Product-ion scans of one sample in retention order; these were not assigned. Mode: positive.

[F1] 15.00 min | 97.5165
78.001:136
82.999:35
86.008:67
87.006:1000
90.948:81
95.011:33
96.011:281

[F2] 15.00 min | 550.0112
74.934:55
115.960:243
133.971:141
453.955:32
454.934:39
525.994:90
526.504:35
526.995:883
527.492:235
527.982:52
528.983:43
538.008:62
538.418:35
538.499:1000
539.004:182
539.502:115
540.498:33
545.959:43

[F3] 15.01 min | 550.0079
115.961:161
133.971:140
247.931:32
470.986:48
525.994:102
526.929:36
526.993:1000
527.494:231
527.997:131
536.994:49

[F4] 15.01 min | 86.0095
74.938:145
76.005:154
77.005:131
78.000:262
82.997:290
86.008:1000

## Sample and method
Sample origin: Mus musculus
MS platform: maXis
Sample: time: 11 months; method: reverse phase C18, ESI positive, maXis Impact HD; antibiotics: none; extract: ethanol-water (9:1); health: NASH, obesity, HCC; strain: C57Bl/6; material: feces; treatment: high-fat diet; genotype: wild type
Dataset: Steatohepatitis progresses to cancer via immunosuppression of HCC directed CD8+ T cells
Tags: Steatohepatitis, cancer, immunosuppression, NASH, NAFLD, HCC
